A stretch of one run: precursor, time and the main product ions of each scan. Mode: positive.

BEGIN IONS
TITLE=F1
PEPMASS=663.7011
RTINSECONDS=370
499.2857 24
488.2495 21
470.2557 31
432.6978 19
417.1403 19
369.1957 31
368.1919 47
355.1561 20
345.1816 25
342.1424 23
332.1597 19
303.1674 26
273.1564 21
247.1028 20
239.1144 21
229.1298 25
228.1325 37
217.0851 34
197.1293 20
183.1415 20
181.0462 37
180.1008 100
168.1013 40
167.0656 24
167.0327 25
150.0914 22
129.1016 39
126.0888 26
END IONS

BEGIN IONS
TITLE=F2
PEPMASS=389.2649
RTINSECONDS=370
371.2542 100
357.2722 63
353.2446 55
345.1758 45
343.1625 41
297.1572 43
241.1552 48
213.1601 39
211.1469 68
206.0775 53
201.1666 44
199.1449 75
186.0877 48
185.1287 61
183.1145 38
180.1012 57
173.1301 41
168.0985 80
159.1151 53
149.1305 39
147.1156 75
145.0982 52
135.1162 41
133.0980 49
126.0891 46
121.1003 41
107.0841 50
105.0691 66
END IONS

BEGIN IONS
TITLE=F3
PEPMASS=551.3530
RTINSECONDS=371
551.3531 56
549.3624 8
549.3550 5
549.2987 5
470.2580 6
428.2737 6
427.2741 32
426.2708 100
353.2436 5
345.1741 5
302.1895 13
301.1868 55
300.1808 15
299.1697 12
269.1309 4
180.0995 15
168.1006 12
167.0865 5
166.0834 8
137.0573 5
131.0862 4
126.0914 5
END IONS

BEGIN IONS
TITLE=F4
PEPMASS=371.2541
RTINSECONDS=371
355.2603 73
353.2406 56
334.2316 38
250.1452 58
235.1223 43
229.0691 34
225.1620 43
223.1458 39
211.1486 45
187.1450 47
186.1347 34
185.1294 37
180.1002 57
173.1323 45
171.1132 45
168.1009 39
161.1291 59
159.1137 100
154.0813 44
147.1144 36
145.0998 64
137.0555 35
133.1005 56
131.0841 45
119.0850 37
107.0827 47
105.0694 50
95.0851 35
END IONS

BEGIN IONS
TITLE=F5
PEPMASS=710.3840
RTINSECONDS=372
710.3860 16
596.3456 7
595.3432 18
587.3079 10
586.3021 33
585.3005 90
470.2586 7
469.2446 10
468.2456 15
461.2234 5
460.2137 12
457.2483 10
456.2439 20
405.2162 14
404.2135 43
345.1726 4
344.1647 20
343.1620 100
332.1633 4
331.1606 14
305.1815 9
293.1819 5
293.1269 7
279.1291 5
181.1038 12
180.0999 89
168.0989 4
126.0910 4
END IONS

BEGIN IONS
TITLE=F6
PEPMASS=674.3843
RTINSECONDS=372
674.3834 20
549.2979 7
443.2299 6
382.2080 11
303.1651 4
258.1277 15
257.1266 100
181.0495 5
180.0995 30
126.0905 4
END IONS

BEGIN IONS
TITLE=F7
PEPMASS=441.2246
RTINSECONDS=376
423.2138 38
363.1949 45
345.1784 40
343.1631 100
337.1759 43
279.1349 36
277.1548 47
275.1378 42
249.1247 38
243.1375 36
241.1221 37
221.1267 39
217.1192 38
215.1063 36
201.0905 45
197.1319 42
187.1094 35
185.0952 37
180.1014 49
169.0984 78
161.0945 41
159.0783 35
157.0993 44
145.0998 37
145.0632 44
137.0597 41
126.0893 55
95.0485 84
END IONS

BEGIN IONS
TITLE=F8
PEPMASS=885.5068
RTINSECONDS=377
885.5079 100
883.4926 11
882.4736 1
881.4672 1
762.4239 1
761.4271 6
760.4242 12
759.4091 2
758.4075 2
636.3424 1
635.3420 3
634.3235 1
633.3223 1
595.3424 1
594.3322 1
593.3296 4
592.3154 1
591.3150 3
561.3019 1
470.2537 1
469.2492 3
468.2466 6
466.2297 1
456.2456 1
344.1659 3
343.1635 11
293.1875 1
180.1000 2
END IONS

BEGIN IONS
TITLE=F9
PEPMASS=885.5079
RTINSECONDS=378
885.5085 100
883.4915 12
762.4290 2
761.4250 8
760.4247 15
759.4129 2
758.4073 2
686.3896 1
636.3437 1
635.3397 2
634.3331 1
633.3261 1
595.3422 1
594.3341 1
593.3299 5
592.3184 1
591.3155 3
561.3035 1
469.2520 2
468.2478 8
467.2343 1
466.2317 2
456.2455 1
344.1671 3
343.1642 11
303.1681 1
180.1013 1
END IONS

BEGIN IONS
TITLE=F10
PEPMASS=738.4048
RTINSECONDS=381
435.2297 7
434.2265 34
305.1837 11
181.1046 12
180.1014 100
END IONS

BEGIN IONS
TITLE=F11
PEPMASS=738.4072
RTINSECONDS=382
435.2315 9
434.2277 30
309.1425 5
305.1846 10
181.1052 16
180.1019 100
END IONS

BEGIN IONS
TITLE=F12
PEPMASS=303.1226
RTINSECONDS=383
273.1270 18
244.1531 19
243.1485 80
230.1408 21
198.0638 14
180.1016 42
179.1279 41
170.0650 21
166.0845 36
165.0527 23
150.0915 34
148.0759 100
147.1166 15
145.1024 15
141.0689 20
138.0913 36
136.0723 19
134.0989 15
133.1003 15
131.0474 23
124.0749 16
123.0456 45
121.0984 15
120.0792 37
112.0747 27
106.0625 19
105.0696 27
103.0577 19
END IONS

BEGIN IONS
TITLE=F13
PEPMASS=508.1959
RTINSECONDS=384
506.3416 4
506.2459 4
304.1254 7
303.1217 35
293.1841 4
286.1148 14
285.1109 72
243.1660 4
241.1266 4
232.0960 16
221.1308 6
188.0686 12
181.0504 8
180.1024 8
168.1019 14
166.0576 10
165.0543 100
158.0958 4
153.0532 18
151.1004 4
146.0587 5
144.0825 4
137.0640 5
134.0683 5
133.0643 47
126.0890 5
105.0692 9
END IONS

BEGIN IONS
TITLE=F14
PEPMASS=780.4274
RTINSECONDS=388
597.3538 14
596.3514 42
595.3472 100
488.2511 7
471.2636 10
470.2637 26
411.1601 4
392.3133 6
374.3035 5
357.2753 5
345.1782 7
345.1445 9
305.1810 9
303.1698 22
293.1825 6
290.1645 4
186.0837 4
181.1051 5
180.1019 24
166.0880 4
END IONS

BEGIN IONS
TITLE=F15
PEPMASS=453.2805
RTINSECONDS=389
453.2816 100
393.2572 11
375.2536 15
357.2764 15
351.2486 9
345.1809 12
339.2731 11
325.2545 9
321.2573 12
296.1277 11
271.0923 12
269.1887 11
253.1945 12
203.1439 10
201.1621 11
187.1444 11
185.1325 11
180.1008 27
175.1497 13
161.1327 19
159.1152 9
151.1091 10
151.0382 13
145.1005 18
135.0829 16
133.0626 12
130.0651 9
107.0862 15
END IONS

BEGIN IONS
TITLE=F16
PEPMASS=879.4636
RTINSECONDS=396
879.4621 100
877.4989 8
877.4432 16
757.3962 11
756.3896 11
755.3846 27
754.3863 15
740.3716 15
631.3034 7
630.3011 12
597.3559 10
596.3545 16
595.3492 22
593.3302 15
591.3153 8
587.2577 7
571.2830 7
557.2747 13
468.2452 7
345.1760 7
305.1859 18
301.1576 7
299.1371 9
293.1820 10
289.1627 8
180.1013 21
175.1185 7
168.1010 15
END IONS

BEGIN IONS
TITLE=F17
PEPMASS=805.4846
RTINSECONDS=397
595.3561 4
514.3082 22
513.3765 5
513.3060 73
502.3125 4
501.3061 12
389.2276 6
388.2218 21
306.1896 6
305.1866 45
293.1864 8
210.1310 6
209.1279 41
192.1019 5
181.1039 10
180.1013 100
168.1006 6
166.0868 4
165.1378 9
148.1117 24
END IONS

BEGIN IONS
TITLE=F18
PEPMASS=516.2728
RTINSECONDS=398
457.1972 18
355.1656 7
345.1801 5
313.1573 10
180.1019 5
163.1142 14
162.1120 100
END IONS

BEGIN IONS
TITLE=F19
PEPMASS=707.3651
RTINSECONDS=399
707.3645 100
689.3585 5
596.3481 4
595.3473 12
584.2870 4
583.2809 16
582.2795 37
565.2729 3
564.2703 10
546.2563 4
522.2578 5
504.2484 4
470.2643 8
458.2028 7
457.1960 16
440.1888 6
439.1873 13
421.1748 5
417.2009 3
397.1759 6
379.1671 3
345.1796 3
344.1719 3
293.1839 3
292.1148 4
291.1031 3
290.1028 11
180.1016 6
END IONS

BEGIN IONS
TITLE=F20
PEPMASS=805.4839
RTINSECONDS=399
803.4597 10
596.3480 23
595.3427 25
515.3094 8
514.3096 27
513.3058 86
501.3013 18
498.2273 9
470.2591 10
389.2274 10
388.2232 19
306.1904 9
305.1880 34
304.1700 10
299.1664 9
299.1318 9
293.1861 23
229.1571 8
209.1290 21
208.0999 9
187.1065 9
181.1035 19
181.0505 13
180.1006 100
168.0997 8
165.1389 9
148.1108 12
126.0926 9
END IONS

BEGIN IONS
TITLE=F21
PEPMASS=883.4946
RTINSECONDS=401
883.4929 100
881.4767 40
761.4245 4
760.4194 12
759.4122 23
758.4144 17
757.4031 6
756.3900 10
631.3118 4
595.3435 9
594.3346 9
593.3323 25
592.3145 8
592.2432 5
591.3179 11
470.2621 4
469.2555 6
468.2477 25
467.2354 7
466.2327 35
464.2104 4
344.1688 10
343.1655 28
303.1699 6
293.1823 8
197.1342 4
181.0487 4
180.1010 10
END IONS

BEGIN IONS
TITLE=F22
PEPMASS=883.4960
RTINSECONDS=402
883.4941 100
881.6413 5
881.4743 44
879.4626 5
760.4199 16
759.4173 17
758.4143 21
757.4031 9
756.3976 10
633.3296 7
595.3403 15
594.3276 7
593.3312 9
591.3149 15
470.2567 8
469.2548 5
468.2404 7
467.2344 10
466.2331 39
343.1637 8
303.1756 11
300.1471 6
293.1838 5
286.1067 5
181.0495 8
180.1017 18
166.0840 12
147.1166 6
END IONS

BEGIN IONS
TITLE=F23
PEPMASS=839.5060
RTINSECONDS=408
839.5065 100
837.4893 7
765.2789 4
717.4320 4
716.4305 6
715.4302 25
700.3982 4
642.3954 5
596.3569 5
595.3473 10
591.3534 4
590.3417 12
589.3390 7
575.3191 5
545.3572 3
545.2783 5
519.3248 4
517.3129 7
473.3270 5
391.2211 4
345.1829 4
343.1621 4
315.1610 4
303.1701 6
181.0504 6
180.1028 9
168.1005 4
151.0369 4
END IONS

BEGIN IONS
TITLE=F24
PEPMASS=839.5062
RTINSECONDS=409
839.5055 100
837.4926 12
837.3627 4
716.4341 12
715.4315 26
714.4169 5
700.3958 4
643.4020 5
642.3994 9
596.3537 9
596.2478 4
595.3462 9
591.3431 9
590.3407 10
589.3411 9
575.3189 5
545.2851 4
527.2691 4
517.3151 10
470.2675 4
463.2656 6
422.1714 4
301.1534 5
293.1874 6
227.1123 4
180.0990 10
143.0838 4
122.0990 4
END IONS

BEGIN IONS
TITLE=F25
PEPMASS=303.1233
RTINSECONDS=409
247.2492 5
244.1708 5
243.1481 8
241.1935 5
239.1281 8
207.0883 6
202.0946 5
199.1519 5
187.1512 8
185.0515 6
180.1012 31
179.0641 6
175.0427 10
173.1351 10
165.0556 8
157.1029 7
150.1015 13
149.0959 100
145.1004 7
138.0923 8
135.1225 5
123.0431 10
121.1043 6
120.0997 5
107.0859 7
107.0496 5
105.0677 13
95.0458 6
END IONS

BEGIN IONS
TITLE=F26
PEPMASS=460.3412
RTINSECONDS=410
460.3424 72
311.2895 10
303.1241 31
286.1360 10
285.1120 82
259.0480 11
239.1867 12
238.1472 12
233.1285 11
203.1479 12
201.1189 11
188.1069 25
180.1028 15
170.0962 12
169.0637 13
165.0545 100
162.0924 12
159.1184 10
157.1008 10
153.0561 25
151.0724 10
145.0995 20
143.1271 13
142.1224 68
133.0649 46
127.0752 11
125.1133 11
124.1126 34
END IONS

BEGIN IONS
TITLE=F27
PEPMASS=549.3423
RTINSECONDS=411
549.3419 100
547.3562 33
546.3698 16
531.3360 17
515.2991 23
470.2674 15
424.2581 95
422.2408 23
363.2219 16
301.1835 21
300.1819 93
299.1761 70
294.1149 16
285.1594 24
273.1624 15
257.1644 28
245.1621 15
219.1497 15
217.1206 20
180.1015 27
177.0549 20
175.1215 21
168.1038 21
161.1050 20
160.0763 15
147.0437 17
139.1111 16
126.0912 14
END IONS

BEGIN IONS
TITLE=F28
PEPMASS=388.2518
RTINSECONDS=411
371.2556 30
354.2505 25
353.2476 100
336.2435 30
335.2383 35
307.2455 25
275.1986 52
245.1511 27
243.1393 28
239.1803 24
229.1590 26
211.1484 33
201.1270 27
185.1296 26
173.1328 32
168.1030 28
161.1314 36
159.1148 42
157.0997 24
149.0928 27
147.1159 74
145.1017 30
135.0791 32
133.1006 48
131.0851 32
121.0987 32
109.1003 25
107.0855 33
END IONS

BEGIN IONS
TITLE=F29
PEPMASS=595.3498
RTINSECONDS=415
595.3491 81
593.3374 5
472.2717 7
471.2684 36
470.2650 100
346.1844 13
345.1819 57
344.1725 6
305.1842 6
303.1709 15
259.1786 7
181.1055 6
180.1025 83
178.0863 22
168.1012 4
166.0847 9
134.0966 21
126.0906 4
END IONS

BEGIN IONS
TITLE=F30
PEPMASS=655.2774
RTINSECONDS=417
655.2760 100
653.4112 4
653.3101 3
596.2629 6
595.3557 3
591.3194 2
492.1893 3
400.1183 3
365.2083 3
361.2144 4
303.1698 3
293.1890 5
284.1338 3
267.1248 3
239.1078 3
238.1436 3
237.1275 3
236.1291 6
219.1399 4
181.1017 4
180.1028 6
176.1068 2
176.0356 3
168.1011 6
166.0891 3
150.0910 3
145.1011 2
134.1000 3
END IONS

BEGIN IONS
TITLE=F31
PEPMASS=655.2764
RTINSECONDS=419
655.2795 100
653.4170 7
652.4033 9
600.4177 7
596.2559 6
544.2278 6
470.2661 11
455.2712 7
434.1837 6
396.1558 6
384.1041 6
361.2116 23
341.1997 6
305.1910 6
303.1693 7
301.1530 6
300.1750 6
293.1811 18
291.1872 6
238.1376 7
238.1102 8
236.1281 55
234.1140 6
231.1804 7
180.1013 23
168.0999 8
134.1006 7
126.0922 7
END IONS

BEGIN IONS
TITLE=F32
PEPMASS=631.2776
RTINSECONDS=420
510.2247 9
470.2650 7
463.2068 27
462.2034 100
445.1911 13
444.1924 54
429.1720 11
420.1912 7
418.2137 13
416.2005 8
345.1399 10
336.2003 9
335.1620 8
329.1456 7
311.1378 33
298.1261 8
297.1230 42
286.1644 20
285.1598 59
283.1086 13
279.1140 22
265.0921 10
253.1319 14
210.1118 23
193.1079 9
192.1018 15
180.1029 57
166.0872 29
END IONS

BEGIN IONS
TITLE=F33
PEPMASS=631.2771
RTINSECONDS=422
613.2676 12
464.2101 14
463.2047 29
462.2033 100
445.1969 10
444.1936 43
401.1742 11
347.1611 16
335.1754 8
311.1395 35
299.1399 8
298.1290 10
297.1253 39
293.1822 9
287.1750 20
286.1624 15
285.1602 56
283.1064 29
279.1144 15
265.0952 8
253.1330 14
227.1584 10
210.1136 15
192.1002 10
180.1015 36
168.1004 10
166.0889 11
164.0708 8
END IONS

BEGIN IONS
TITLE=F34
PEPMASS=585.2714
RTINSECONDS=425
585.2710 67
583.3690 6
583.2567 45
568.2690 7
526.2558 7
507.2372 6
344.1324 10
343.1320 33
330.1740 7
319.2018 6
319.1220 6
300.1389 7
299.1360 13
298.1266 13
297.1234 100
295.1072 6
285.1257 6
284.1197 7
283.2031 6
283.1071 6
272.1230 8
269.1275 6
255.1458 6
254.1404 21
253.1326 72
241.1541 6
192.1034 6
180.1021 17
END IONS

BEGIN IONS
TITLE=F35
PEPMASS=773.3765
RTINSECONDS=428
773.3760 42
650.2935 7
649.2982 17
648.2910 46
606.2955 8
604.3019 11
523.2104 16
484.2165 21
483.2130 67
482.1988 16
481.2004 23
479.2183 18
471.2642 6
440.2289 9
439.2215 29
359.1314 29
358.1277 100
356.1122 32
347.2406 10
340.1147 6
315.1429 13
314.1395 62
302.1510 7
296.1234 6
180.1009 17
168.1016 6
131.0862 6
126.0914 6
END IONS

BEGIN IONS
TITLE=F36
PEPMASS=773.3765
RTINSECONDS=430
773.3747 46
729.3765 13
649.2941 21
648.2886 36
604.2986 14
595.3587 15
487.2892 10
484.2218 22
483.2138 67
481.1931 32
479.2159 21
440.2193 10
439.2232 15
360.1394 14
359.1297 14
358.1281 100
357.1135 17
356.1146 48
347.2308 15
345.1824 12
331.2281 10
315.1425 17
314.1397 44
303.1699 13
293.1927 10
270.1519 15
180.1014 30
168.1023 19
END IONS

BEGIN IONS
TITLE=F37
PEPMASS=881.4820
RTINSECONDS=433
881.4856 23
879.4579 7
878.4911 6
757.3947 6
756.3901 6
595.3527 10
590.3026 15
589.3000 42
588.2994 7
587.2919 6
466.2295 9
465.2221 26
464.2833 8
464.2190 100
413.2732 6
402.1857 6
347.1577 7
309.1924 6
305.1857 8
303.1692 8
301.1492 7
297.1210 6
293.1822 13
255.1503 5
181.0466 8
177.0527 12
159.1178 6
126.0535 5
END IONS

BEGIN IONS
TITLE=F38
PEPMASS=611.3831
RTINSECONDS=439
320.2054 5
319.2023 22
195.1211 11
194.1183 100
END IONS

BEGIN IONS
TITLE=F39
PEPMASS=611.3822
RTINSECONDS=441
319.2026 20
195.1211 13
194.1186 100
END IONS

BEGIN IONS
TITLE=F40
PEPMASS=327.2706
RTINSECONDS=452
309.2552 15
293.2105 31
275.1989 15
270.2494 12
254.2508 17
252.2325 18
243.0666 14
215.1806 23
212.2379 100
212.0600 12
209.1225 15
201.1628 20
180.1009 44
176.1316 13
164.0758 14
161.1325 48
159.1208 14
147.1175 20
141.0646 18
137.0914 12
136.0530 16
135.1134 14
133.1027 17
123.1187 12
119.0871 15
109.1056 23
105.0703 15
93.0695 13
END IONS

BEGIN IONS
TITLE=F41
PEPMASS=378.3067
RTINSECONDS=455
378.3120 62
359.1541 15
358.2903 14
334.3201 23
332.3062 45
322.2612 24
314.2191 13
306.2984 27
305.2967 100
303.2827 16
284.2638 16
253.1517 13
240.2736 21
239.1455 13
201.1646 14
175.1476 19
173.0610 15
164.1174 19
156.0778 16
145.1020 31
137.0615 16
136.1186 15
135.1152 15
131.0854 27
128.0501 12
121.1011 17
105.0684 16
95.0615 19
END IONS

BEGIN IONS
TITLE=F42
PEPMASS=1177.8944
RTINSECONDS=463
376.2951 9
375.2916 24
359.2860 5
358.2845 28
357.2818 100
339.2696 5
END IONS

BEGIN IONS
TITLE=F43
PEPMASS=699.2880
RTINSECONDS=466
699.2907 100
697.4414 12
696.4600 6
682.4246 7
595.3503 7
564.2725 8
563.2607 34
562.2623 33
470.2679 7
464.2856 7
413.2675 12
391.2373 7
389.2245 8
373.2729 8
357.2763 8
334.1834 10
333.1821 12
311.2174 15
309.2494 8
308.1241 7
307.1803 7
305.1820 8
299.1435 8
292.2032 7
287.2053 10
199.1795 6
180.1034 16
131.0845 6
END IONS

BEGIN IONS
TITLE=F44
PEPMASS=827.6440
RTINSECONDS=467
437.2875 12
437.2529 11
435.3484 12
435.2672 14
433.3342 11
417.3381 30
415.3244 20
401.3418 11
400.3347 31
399.3281 51
392.2846 11
391.2870 34
382.3180 22
381.3176 62
375.2885 11
374.2774 16
373.2756 46
363.3050 19
358.2831 26
357.2806 100
356.2717 11
355.2641 49
339.2699 12
336.2890 10
310.2617 10
309.2584 25
271.2060 10
135.1204 11
END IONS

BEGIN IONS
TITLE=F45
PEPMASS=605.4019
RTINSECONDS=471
605.3978 10
465.2548 13
448.2473 14
447.2436 38
430.2360 9
429.2336 21
411.2634 18
411.2210 14
410.7624 33
410.2613 62
402.7615 8
402.2590 31
401.7572 59
401.2553 100
393.2528 21
392.7517 56
392.2498 86
391.2850 11
374.2773 12
373.2765 43
356.2664 21
355.2656 59
337.2539 22
310.2607 19
309.2593 55
215.1758 11
180.1068 8
145.1030 12
END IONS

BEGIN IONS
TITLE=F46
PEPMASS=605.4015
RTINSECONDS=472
605.3956 14
465.2553 12
447.2431 24
429.2310 20
413.2690 7
412.2552 5
411.2632 10
410.7614 25
410.2606 39
402.2579 20
401.7574 51
401.2558 100
393.2545 12
392.7537 42
392.2496 58
374.2757 10
373.2762 26
357.2733 6
356.2675 18
355.2650 64
337.2544 20
310.2645 13
309.2606 49
215.1795 12
167.1096 6
159.1161 6
149.1336 6
145.1014 8
END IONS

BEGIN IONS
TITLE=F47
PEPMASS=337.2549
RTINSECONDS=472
335.2197 19
319.2813 10
310.2302 11
294.2866 14
279.2541 43
278.2512 100
276.2673 25
260.2339 11
250.2560 11
236.2364 18
231.1716 10
209.0193 9
207.1209 14
201.1783 11
186.1415 14
166.1241 16
154.1237 9
149.1311 12
140.1057 11
137.1353 11
136.1146 14
135.1169 20
133.1004 14
123.1146 12
121.1013 17
107.0861 17
95.0859 14
93.0694 12
END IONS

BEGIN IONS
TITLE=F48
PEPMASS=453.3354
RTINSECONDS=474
453.3348 69
415.2759 5
414.2732 15
413.2686 48
394.3173 7
393.3123 19
355.2643 8
309.2599 10
145.1027 4
142.0704 6
141.0672 100
END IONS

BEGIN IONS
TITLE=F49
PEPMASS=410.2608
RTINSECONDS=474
401.2563 13
392.2507 17
373.2767 27
356.2694 29
355.2657 98
337.2537 44
320.2426 14
319.2438 15
310.2628 38
309.2606 100
253.1958 14
227.1840 15
227.1427 12
215.1810 21
213.1659 21
201.1627 23
199.1502 13
171.1197 14
163.1472 13
161.1341 20
159.1178 16
149.1329 17
147.1181 20
145.1021 64
135.1168 14
133.1032 18
119.0862 13
107.0841 14
END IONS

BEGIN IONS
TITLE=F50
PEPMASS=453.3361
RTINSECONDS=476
453.3365 62
414.2691 9
413.2682 39
394.3203 5
393.3143 21
373.2765 5
356.2664 5
309.2605 10
142.0683 8
141.0674 100
END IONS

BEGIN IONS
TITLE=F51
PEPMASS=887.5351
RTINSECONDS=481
597.3624 7
596.3571 21
595.3564 66
593.3376 5
583.3591 5
475.3194 8
473.3300 5
472.3291 5
472.2751 6
471.2732 19
470.2694 71
468.2538 7
438.1991 13
437.1956 22
432.2828 4
431.2772 21
430.2734 100
371.2603 5
345.1826 5
306.1927 11
305.1890 50
304.1755 7
303.1736 24
293.1858 8
291.1721 6
181.1058 8
180.1028 76
168.1036 5
END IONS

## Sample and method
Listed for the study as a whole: Homo sapiens, Rattus norvegicus
Mass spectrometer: maXis
Preparation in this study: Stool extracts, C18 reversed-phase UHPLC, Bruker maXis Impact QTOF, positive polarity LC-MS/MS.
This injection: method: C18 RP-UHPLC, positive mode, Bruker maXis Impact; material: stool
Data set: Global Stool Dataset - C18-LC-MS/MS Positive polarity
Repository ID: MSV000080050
